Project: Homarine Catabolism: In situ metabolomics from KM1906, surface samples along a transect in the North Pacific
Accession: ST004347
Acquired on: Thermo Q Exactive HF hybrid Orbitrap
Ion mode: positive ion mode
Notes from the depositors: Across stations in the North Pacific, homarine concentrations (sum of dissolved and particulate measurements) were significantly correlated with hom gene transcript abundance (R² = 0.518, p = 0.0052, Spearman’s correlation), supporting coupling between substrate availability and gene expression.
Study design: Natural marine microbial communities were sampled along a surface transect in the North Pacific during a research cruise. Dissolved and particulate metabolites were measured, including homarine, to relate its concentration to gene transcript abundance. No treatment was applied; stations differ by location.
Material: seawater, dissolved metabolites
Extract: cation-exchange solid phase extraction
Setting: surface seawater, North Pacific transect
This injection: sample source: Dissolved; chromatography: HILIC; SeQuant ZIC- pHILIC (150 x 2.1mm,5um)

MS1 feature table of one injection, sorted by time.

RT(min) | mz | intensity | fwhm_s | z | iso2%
1.65 | 165.091 | 6.6e4 | 16 | - | -
1.65 | 221.138 | 5.1e4 | 11 | - | -
1.65 | 140.011 | 4.5e4 | 9 | - | -
1.65 | 157.122 | 4.3e4 | 7 | - | -
1.65 | 199.133 | 4.0e4 | 19 | - | -
1.65 | 288.290 | 3.8e4 | 36 | - | -
1.65 | 111.067 | 3.4e4 | 24 | - | -
1.65 | 239.164 | 2.8e4 | 12 | - | -
1.65 | 175.097 | 2.3e4 | 5 | - | -
1.67 | 177.149 | 6.3e4 | 8 | - | -
1.67 | 261.121 | 6.3e4 | 17 | - | -
1.67 | 192.138 | 6.0e4 | 12 | - | -
1.67 | 235.154 | 6.0e4 | 8 | - | -
1.67 | 238.165 | 5.1e4 | 9 | - | -
1.67 | 216.160 | 5.1e4 | 11 | - | -
1.67 | 316.190 | 4.9e4 | 9 | - | -
1.67 | 252.217 | 4.8e4 | 7 | - | -
1.67 | 252.181 | 4.7e4 | 10 | - | -
1.67 | 313.996 | 4.4e4 | 60 | - | -
1.67 | 266.196 | 4.0e4 | 7 | - | -
1.67 | 77.039 | 3.8e4 | 16 | - | -
1.67 | 135.081 | 3.7e4 | 24 | - | -
1.67 | 181.086 | 2.8e4 | 9 | - | -
1.67 | 272.143 | 2.5e4 | 7 | - | -
1.67 | 288.181 | 2.4e4 | 12 | - | -
1.67 | 355.369 | 2.1e4 | 56 | - | -
1.69 | 123.081 | 6.6e4 | 20 | - | -
1.69 | 230.175 | 6.5e4 | 10 | - | -
1.69 | 255.159 | 5.7e4 | 9 | - | -
1.69 | 183.138 | 5.6e4 | 11 | - | -
1.69 | 237.091 | 5.2e4 | 7 | - | -
1.69 | 354.099 | 4.9e4 | 12 | - | -
1.69 | 255.102 | 4.6e4 | 7 | - | -
1.69 | 209.117 | 3.1e4 | 12 | - | -
1.69 | 84.058 | 3.0e4 | 9 | - | -
1.69 | 249.170 | 2.7e4 | 8 | - | -
1.69 | 298.201 | 2.2e4 | 13 | - | -
1.69 | 134.097 | 2.1e4 | 31 | - | -
1.70 | 362.170 | 6.1e4 | 8 | - | -
1.70 | 177.112 | 4.4e4 | 11 | - | -
1.70 | 228.160 | 3.7e4 | 20 | - | -
1.70 | 143.107 | 3.6e4 | 13 | - | -
1.70 | 268.212 | 3.3e4 | 7 | - | -
1.70 | 186.185 | 3.3e4 | 37 | - | -
1.70 | 172.170 | 3.3e4 | 15 | - | -
1.70 | 222.149 | 2.8e4 | 31 | - | -
1.70 | 113.060 | 2.7e4 | 21 | - | -
1.70 | 136.112 | 2.7e4 | 21 | - | -
1.70 | 227.128 | 2.3e4 | 9 | - | -
1.70 | 264.160 | 2.0e4 | 28 | - | -
1.70 | 99.081 | 1.9e4 | 6 | - | -
1.72 | 148.097 | 7.7e4 | 7 | - | -
1.72 | 300.160 | 5.5e4 | 7 | - | -
1.72 | 137.096 | 4.8e4 | 15 | - | -
1.72 | 157.086 | 4.3e4 | 7 | - | -
1.72 | 197.117 | 4.0e4 | 16 | - | -
1.72 | 145.122 | 4.0e4 | 7 | - | -
1.72 | 318.028 | 3.9e4 | 44 | - | -
1.72 | 155.070 | 3.8e4 | 8 | - | -
1.72 | 87.056 | 3.6e4 | 81 | - | -
1.72 | 236.186 | 3.3e4 | 10 | - | -
1.72 | 179.107 | 3.3e4 | 19 | - | -
1.72 | 199.169 | 3.3e4 | 21 | - | -
1.72 | 159.031 | 3.2e4 | 26 | - | -
1.72 | 196.133 | 3.2e4 | 33 | - | -
1.72 | 260.186 | 3.1e4 | 41 | - | -
1.72 | 296.243 | 3.1e4 | 7 | - | -
1.72 | 288.217 | 3.1e4 | 14 | - | -
1.72 | 363.175 | 3.0e4 | 7 | - | -
1.72 | 216.123 | 3.0e4 | 16 | - | -
1.72 | 260.222 | 3.0e4 | 12 | - | -
1.72 | 233.078 | 2.9e4 | 7 | - | -
1.72 | 304.212 | 2.5e4 | 7 | - | -
1.72 | 284.170 | 2.5e4 | 5 | - | -
1.72 | 199.049 | 2.1e4 | 60 | - | -
1.72 | 221.154 | 1.8e4 | 11 | - | -
1.73 | 105.045 | 4.2e4 | 5 | - | -
1.73 | 170.154 | 3.5e4 | 21 | - | -
1.73 | 282.191 | 3.4e4 | 6 | - | -
1.73 | 273.017 | 3.2e4 | 5 | - | -
1.73 | 135.117 | 3.2e4 | 28 | - | -
1.73 | 290.233 | 2.8e4 | 15 | - | -
1.73 | 302.233 | 2.4e4 | 12 | - | -
1.73 | 286.202 | 2.4e4 | 15 | - | -
1.73 | 178.986 | 1.9e4 | 5 | - | -
1.75 | 227.164 | 5.4e4 | 9 | - | -
1.75 | 178.123 | 4.8e4 | 15 | - | -
1.75 | 111.044 | 4.8e4 | 11 | - | -
1.75 | 185.154 | 3.7e4 | 18 | - | -
1.75 | 181.105 | 3.2e4 | 9 | - | -
1.75 | 188.107 | 2.6e4 | 9 | - | -
1.76 | 275.143 | 6.7e4 | 6 | - | -
1.76 | 230.085 | 5.7e4 | 14 | - | -
1.76 | 89.071 | 5.7e4 | 18 | - | -
1.76 | 268.155 | 5.0e4 | 6 | - | -
1.76 | 133.101 | 4.3e4 | 15 | - | -
1.76 | 200.165 | 4.2e4 | 21 | - | -
1.76 | 197.154 | 3.9e4 | 18 | - | -
1.76 | 232.191 | 3.6e4 | 10 | - | -
1.76 | 127.112 | 3.4e4 | 23 | - | -
1.76 | 235.081 | 2.8e4 | 58 | - | -
1.76 | 326.196 | 2.6e4 | 8 | - | -
1.76 | 339.088 | 2.6e4 | 42 | - | -
1.76 | 204.123 | 2.5e4 | 15 | - | -
1.76 | 150.128 | 2.3e4 | 13 | - | -
1.76 | 360.181 | 2.2e4 | 10 | - | -
1.76 | 193.122 | 2.1e4 | 21 | - | -
1.78 | 223.096 | 7.6e4 | 7 | - | -
1.78 | 218.139 | 7.0e4 | 9 | - | -
1.78 | 237.170 | 6.2e4 | 7 | - | -
1.78 | 209.154 | 5.0e4 | 17 | - | -
1.78 | 225.149 | 3.7e4 | 21 | - | -
1.78 | 251.128 | 3.5e4 | 7 | - | -
1.78 | 172.146 | 3.4e4 | 8 | - | -
1.78 | 218.175 | 3.3e4 | 12 | - | -
1.78 | 332.186 | 3.0e4 | 42 | - | -
1.78 | 116.053 | 2.6e4 | 53 | - | -
1.78 | 215.164 | 2.5e4 | 15 | - | -
1.78 | 251.164 | 2.3e4 | 9 | - | -
1.78 | 84.057 | 2.3e4 | 10 | - | -
1.78 | 246.207 | 2.2e4 | 8 | - | -
1.78 | 99.045 | 1.8e4 | 5 | - | -
1.79 | 243.055 | 4.3e4 | 23 | - | -
1.79 | 146.118 | 3.5e4 | 9 | - | -
1.79 | 273.254 | 2.7e4 | 19 | - | -
1.79 | 210.149 | 2.4e4 | 17 | - | -
1.79 | 150.027 | 2.2e4 | 11 | - | -
1.79 | 396.916 | 2.2e4 | 9 | - | -
1.79 | 167.143 | 2.0e4 | 5 | - | -
1.81 | 150.091 | 6.3e4 | 13 | - | -
1.81 | 300.169 | 5.8e4 | 9 | - | -
1.81 | 164.107 | 4.5e4 | 16 | - | -
1.81 | 241.228 | 3.8e4 | 8 | - | -
1.81 | 232.154 | 3.4e4 | 21 | - | -
1.81 | 145.134 | 3.4e4 | 12 | - | -
1.81 | 182.154 | 3.2e4 | 21 | - | -
1.81 | 131.163 | 2.7e4 | 50 | - | -
1.81 | 99.081 | 2.5e4 | 9 | - | -
1.81 | 164.071 | 2.2e4 | 11 | - | -
1.82 | 208.133 | 5.4e4 | 7 | - | -
1.82 | 176.107 | 3.5e4 | 9 | - | -
1.82 | 105.045 | 3.3e4 | 4 | - | -
1.82 | 227.312 | 2.7e4 | 18 | - | -
1.82 | 157.170 | 2.6e4 | 73 | - | -
1.82 | 237.196 | 2.3e4 | 4 | - | -
1.82 | 475.297 | 2.1e4 | 7 | - | -
1.84 | 141.091 | 7.4e4 | 13 | - | -
1.84 | 331.215 | 6.3e4 | 10 | - | -
1.84 | 286.117 | 6.1e4 | 131 | - | -
1.84 | 166.123 | 5.9e4 | 14 | - | -
1.84 | 179.092 | 4.5e4 | 7 | - | -
1.84 | 223.154 | 4.5e4 | 14 | - | -
1.84 | 287.162 | 3.7e4 | 14 | - | -
1.84 | 290.196 | 3.5e4 | 15 | - | -
1.84 | 258.170 | 3.4e4 | 19 | - | -
1.84 | 173.117 | 3.0e4 | 10 | - | -
1.84 | 177.127 | 3.0e4 | 18 | - | -
1.84 | 180.138 | 2.4e4 | 9 | - | -
1.84 | 243.207 | 2.4e4 | 19 | - | -
1.84 | 168.946 | 2.0e4 | 8 | - | -
1.86 | 139.075 | 7.6e4 | 8 | - | -
1.86 | 311.206 | 4.1e4 | 10 | - | -
1.86 | 156.081 | 4.1e4 | 12 | - | -
1.86 | 138.055 | 3.1e4 | 12 | - | -
1.86 | 332.220 | 2.9e4 | 10 | - | -
1.86 | 224.165 | 2.7e4 | 17 | - | -
1.86 | 353.936 | 2.7e4 | 39 | - | -
1.87 | 348.248 | 5.6e4 | 11 | - | -
1.87 | 367.332 | 5.0e4 | 8 | - | -
1.87 | 157.122 | 4.3e4 | 15 | - | -
1.87 | 159.113 | 4.3e4 | 7 | - | -
1.87 | 93.070 | 3.9e4 | 40 | - | -
1.87 | 302.185 | 3.7e4 | 10 | - | -
1.87 | 286.996 | 2.8e4 | 4 | - | -
1.87 | 313.176 | 2.8e4 | 22 | - | -
1.87 | 194.139 | 2.7e4 | 12 | - | -
1.87 | 133.084 | 2.6e4 | 10 | - | -
1.87 | 346.175 | 2.6e4 | 20 | - | -
1.87 | 303.191 | 1.9e4 | 7 | - | -
1.89 | 134.090 | 7.5e4 | 12 | - | -
1.89 | 267.180 | 5.6e4 | 8 | - | -
1.89 | 327.201 | 5.6e4 | 8 | - | -
1.89 | 144.081 | 3.9e4 | 15 | - | -
1.89 | 105.045 | 3.2e4 | 5 | - | -
1.89 | 254.175 | 3.1e4 | 17 | - | -
1.89 | 286.213 | 3.0e4 | 33 | - | -
1.89 | 103.076 | 2.9e4 | 11 | - | -
1.89 | 252.144 | 2.6e4 | 9 | - | -
1.89 | 210.134 | 1.9e4 | 5 | - | -
1.89 | 521.358 | 1.9e4 | 6 | - | -
1.90 | 162.091 | 7.2e4 | 13 | - | -
1.90 | 310.030 | 6.5e4 | 8 | - | -
1.90 | 84.058 | 3.5e4 | 17 | - | -
1.92 | 324.167 | 2.9e4 | 6 | - | -
1.92 | 314.181 | 2.4e4 | 5 | - | -
1.92 | 111.117 | 2.3e4 | 6 | - | -
1.93 | 125.036 | 7.3e4 | 5 | - | -
1.93 | 133.086 | 5.0e4 | 5 | - | -
1.93 | 150.113 | 2.4e4 | 6 | - | -
1.93 | 355.368 | 2.3e4 | 5 | - | -
1.93 | 174.149 | 2.3e4 | 6 | - | -
1.93 | 83.050 | 1.8e4 | 7 | - | -
1.93 | 384.145 | 1.7e4 | 7 | - | -
1.95 | 152.107 | 7.7e4 | 14 | - | -
1.95 | 220.097 | 4.2e4 | 8 | - | -
1.95 | 199.144 | 3.2e4 | 30 | - | -
1.95 | 388.212 | 2.5e4 | 26 | - | -
1.95 | 314.148 | 1.6e4 | 10 | - | -
1.96 | 196.155 | 6.1e4 | 6 | - | -
1.96 | 121.029 | 5.3e4 | 9 | - | -
1.96 | 127.075 | 3.3e4 | 25 | - | -
1.96 | 169.134 | 3.0e4 | 30 | - | -
1.96 | 256.166 | 2.8e4 | 9 | - | -
1.96 | 215.176 | 2.6e4 | 6 | - | -
1.96 | 147.080 | 2.5e4 | 35 | - | -
1.96 | 178.986 | 2.2e4 | 18 | - | -
1.96 | 136.112 | 2.2e4 | 7 | - | -
1.98 | 229.155 | 5.9e4 | 8 | - | -
1.98 | 187.144 | 5.5e4 | 9 | - | -
1.98 | 105.070 | 4.2e4 | 31 | - | -
1.98 | 270.155 | 2.6e4 | 5 | - | -
1.98 | 278.947 | 2.0e4 | 4 | - | -
1.98 | 375.205 | 1.6e4 | 8 | - | -
1.99 | 148.076 | 7.7e4 | 9 | - | -
1.99 | 161.038 | 4.3e4 | 6 | - | -
1.99 | 168.066 | 4.3e4 | 11 | - | -
1.99 | 208.118 | 3.7e4 | 5 | - | -
1.99 | 250.053 | 3.6e4 | 6 | - | -
1.99 | 225.110 | 3.5e4 | 9 | - | -
1.99 | 319.973 | 2.9e4 | 5 | - | -
1.99 | 209.138 | 2.9e4 | 6 | - | -
1.99 | 399.109 | 2.5e4 | 19 | - | -
1.99 | 165.139 | 2.0e4 | 10 | - | -
2.01 | 105.045 | 3.4e4 | 14 | - | -
2.01 | 335.978 | 2.7e4 | 9 | - | -
2.01 | 296.170 | 2.6e4 | 9 | - | -
2.01 | 276.217 | 2.2e4 | 11 | - | -
2.03 | 85.065 | 6.2e4 | 9 | - | -
2.03 | 220.154 | 4.6e4 | 8 | - | -
2.04 | 190.050 | 4.9e4 | 14 | - | -
2.04 | 284.207 | 3.3e4 | 6 | - | -
2.04 | 296.141 | 2.9e4 | 13 | - | -
2.04 | 126.128 | 2.7e4 | 15 | - | -
2.04 | 193.002 | 1.9e4 | 14 | - | -
2.06 | 113.060 | 2.7e4 | 14 | - | -
2.06 | 180.066 | 2.4e4 | 4 | - | -
2.06 | 292.212 | 2.1e4 | 6 | - | -
2.07 | 181.134 | 3.5e4 | 11 | - | -
2.07 | 453.344 | 3.3e4 | 13 | - | -
2.07 | 195.113 | 3.0e4 | 10 | - | -
2.07 | 179.118 | 2.8e4 | 25 | - | -
2.07 | 339.088 | 2.2e4 | 10 | - | -
2.09 | 252.144 | 4.3e4 | 7 | - | -
2.09 | 155.070 | 3.6e4 | 7 | - | -
2.09 | 191.091 | 2.9e4 | 4 | - | -
2.09 | 344.207 | 2.8e4 | 9 | - | -
2.09 | 288.113 | 2.6e4 | 29 | - | -
2.09 | 177.102 | 2.1e4 | 14 | - | -
2.09 | 159.031 | 1.8e4 | 5 | - | -
2.09 | 255.075 | 1.8e4 | 24 | - | -
2.09 | 129.091 | 1.5e4 | 6 | - | -
2.10 | 513.134 | 7.6e4 | 8 | - | -
2.10 | 93.041 | 6.0e4 | 434 | - | -
2.10 | 490.058 | 5.8e4 | 8 | - | -
2.10 | 274.213 | 5.5e4 | 7 | - | -
2.10 | 132.066 | 3.5e4 | 5 | - | -
2.10 | 466.982 | 3.3e4 | 7 | - | -
2.10 | 462.027 | 1.7e4 | 4 | - | -
2.12 | 115.089 | 6.8e4 | 7 | - | -
2.12 | 781.282 | 6.6e4 | 5 | - | -
2.12 | 182.139 | 5.9e4 | 5 | - | -
2.12 | 343.296 | 5.5e4 | 35 | - | -
2.12 | 312.229 | 4.5e4 | 15 | - | -
2.12 | 157.076 | 3.6e4 | 8 | - | -
2.12 | 445.000 | 2.9e4 | 5 | - | -
2.12 | 358.234 | 2.0e4 | 15 | - | -
2.12 | 355.368 | 1.9e4 | 7 | - | -
2.13 | 235.075 | 7.6e4 | 5 | - | -
2.13 | 133.086 | 6.8e4 | 6 | - | -
2.13 | 218.048 | 6.4e4 | 5 | - | -
2.13 | 177.112 | 4.5e4 | 6 | - | -
2.13 | 440.045 | 4.2e4 | 5 | - | -
2.13 | 264.115 | 3.9e4 | 5 | - | -
2.13 | 72.045 | 3.8e4 | 8 | - | -
2.13 | 164.092 | 3.4e4 | 5 | - | -
2.13 | 246.080 | 2.8e4 | 5 | - | -
2.13 | 145.097 | 1.9e4 | 7 | - | -
2.15 | 189.114 | 6.1e4 | 21 | - | -
2.15 | 230.175 | 6.0e4 | 9 | - | -
2.15 | 143.118 | 6.0e4 | 7 | - | -
2.15 | 457.071 | 4.5e4 | 4 | - | -
2.15 | 353.937 | 2.4e4 | 5 | - | -
2.15 | 468.076 | 2.3e4 | 5 | - | -
2.16 | 212.165 | 7.3e4 | 5 | - | -
2.16 | 134.060 | 5.2e4 | 5 | - | -
2.16 | 275.233 | 3.5e4 | 5 | - | -
2.16 | 150.027 | 2.7e4 | 14 | - | -
2.16 | 227.307 | 2.4e4 | 20 | - | -
2.18 | 136.100 | 4.4e4 | 7 | - | -
2.18 | 195.065 | 3.3e4 | 4 | - | -
2.18 | 198.053 | 3.1e4 | 4 | - | -
2.18 | 240.123 | 3.1e4 | 8 | - | -
2.18 | 113.079 | 2.8e4 | 18 | - | -
2.18 | 240.171 | 1.8e4 | 5 | - | -
2.18 | 213.113 | 1.8e4 | 19 | - | -
2.20 | 165.102 | 4.0e4 | 19 | - | -
2.20 | 122.060 | 3.8e4 | 13 | - | -
2.20 | 243.134 | 2.8e4 | 6 | - | -
2.20 | 226.084 | 2.8e4 | 4 | - | -
2.21 | 129.102 | 4.9e4 | 17 | - | -
2.21 | 140.082 | 2.9e4 | 11 | - | -
2.21 | 161.071 | 2.4e4 | 6 | - | -
2.23 | 178.086 | 7.6e4 | 7 | - | -
2.23 | 141.055 | 4.2e4 | 4 | - | -
2.23 | 84.081 | 4.0e4 | 79 | - | -
2.23 | 244.264 | 3.6e4 | 36 | - | -
2.23 | 163.087 | 3.3e4 | 12 | - | -
2.23 | 244.154 | 3.1e4 | 12 | - | -
2.23 | 146.118 | 2.7e4 | 13 | - | -
2.24 | 154.086 | 7.6e4 | 8 | - | -
2.24 | 133.086 | 7.6e4 | 5 | - | -
2.24 | 245.150 | 7.5e4 | 5 | - | -
2.24 | 208.097 | 7.1e4 | 5 | - | -
2.24 | 225.134 | 7.1e4 | 5 | - | -
2.24 | 198.113 | 6.8e4 | 9 | - | -
2.24 | 346.175 | 6.7e4 | 5 | - | -
2.24 | 137.071 | 6.6e4 | 7 | - | -
2.24 | 222.113 | 6.5e4 | 5 | - | -
2.24 | 183.102 | 6.5e4 | 6 | - | -
2.24 | 209.129 | 6.3e4 | 5 | - | -
2.24 | 197.129 | 6.2e4 | 6 | - | -
2.24 | 149.096 | 6.2e4 | 5 | - | -
2.24 | 183.113 | 6.1e4 | 13 | - | -
2.24 | 196.097 | 5.8e4 | 6 | - | -
2.24 | 216.123 | 5.8e4 | 6 | - | -
2.24 | 209.165 | 5.6e4 | 7 | - | -
2.24 | 220.154 | 5.3e4 | 6 | - | -
2.24 | 212.128 | 5.2e4 | 5 | - | -
2.24 | 167.082 | 5.1e4 | 6 | - | -
2.24 | 229.118 | 5.1e4 | 6 | - | -
2.24 | 184.097 | 4.9e4 | 14 | - | -
2.24 | 264.181 | 4.8e4 | 6 | - | -
2.24 | 226.144 | 4.5e4 | 4 | - | -
2.24 | 246.170 | 4.3e4 | 8 | - | -
2.24 | 173.117 | 4.3e4 | 7 | - | -
2.24 | 165.091 | 4.2e4 | 5 | - | -
2.24 | 214.144 | 4.0e4 | 19 | - | -
2.24 | 236.092 | 3.7e4 | 4 | - | -
2.24 | 290.196 | 3.7e4 | 4 | - | -
2.24 | 256.154 | 3.7e4 | 6 | - | -
2.24 | 218.139 | 3.6e4 | 11 | - | -
2.24 | 199.097 | 3.5e4 | 4 | - | -
2.24 | 170.081 | 3.5e4 | 8 | - | -
2.24 | 262.144 | 3.4e4 | 13 | - | -
2.24 | 199.108 | 3.4e4 | 12 | - | -
2.24 | 264.160 | 3.4e4 | 16 | - | -
2.24 | 225.123 | 3.3e4 | 15 | - | -
2.24 | 228.160 | 3.3e4 | 5 | - | -
2.24 | 207.113 | 3.1e4 | 7 | - | -
2.24 | 220.097 | 3.1e4 | 7 | - | -
2.24 | 219.047 | 2.8e4 | 22 | - | -
2.24 | 109.076 | 2.8e4 | 36 | - | -
2.24 | 234.113 | 2.8e4 | 5 | - | -
2.24 | 201.123 | 2.8e4 | 6 | - | -
2.24 | 242.139 | 2.7e4 | 6 | - | -
2.24 | 187.108 | 2.7e4 | 7 | - | -
2.24 | 81.071 | 2.7e4 | 39 | - | -
2.24 | 193.096 | 2.7e4 | 19 | - | -
2.24 | 215.139 | 2.7e4 | 16 | - | -
2.24 | 106.066 | 2.7e4 | 23 | - | -
2.24 | 159.113 | 2.6e4 | 8 | - | -
2.24 | 120.081 | 2.6e4 | 5 | - | -
2.24 | 148.087 | 2.5e4 | 4 | - | -
2.24 | 119.086 | 2.3e4 | 7 | - | -
2.24 | 173.071 | 2.3e4 | 9 | - | -
2.24 | 112.112 | 1.9e4 | 8 | - | -
2.26 | 211.108 | 7.2e4 | 5 | - | -
2.26 | 202.144 | 7.1e4 | 6 | - | -
2.26 | 232.155 | 7.0e4 | 5 | - | -
2.26 | 155.082 | 6.7e4 | 5 | - | -
2.26 | 188.071 | 6.7e4 | 4 | - | -
2.26 | 256.166 | 6.5e4 | 6 | - | -
2.26 | 157.086 | 6.4e4 | 5 | - | -
2.26 | 210.113 | 6.4e4 | 6 | - | -
2.26 | 180.066 | 6.2e4 | 5 | - | -
2.26 | 141.091 | 6.1e4 | 7 | - | -
2.26 | 213.124 | 6.1e4 | 6 | - | -
2.26 | 192.102 | 6.0e4 | 5 | - | -
2.26 | 204.123 | 5.8e4 | 5 | - | -
2.26 | 164.071 | 5.2e4 | 6 | - | -
2.26 | 127.087 | 5.1e4 | 42 | - | -
2.26 | 193.134 | 5.0e4 | 6 | - | -
2.26 | 224.128 | 4.7e4 | 6 | - | -
2.26 | 315.158 | 4.5e4 | 6 | - | -
2.26 | 149.071 | 4.4e4 | 9 | - | -
2.26 | 185.129 | 4.2e4 | 21 | - | -
2.26 | 238.144 | 3.8e4 | 7 | - | -
2.26 | 141.102 | 3.8e4 | 19 | - | -
2.26 | 170.154 | 3.6e4 | 6 | - | -
2.26 | 316.285 | 3.3e4 | 6 | - | -
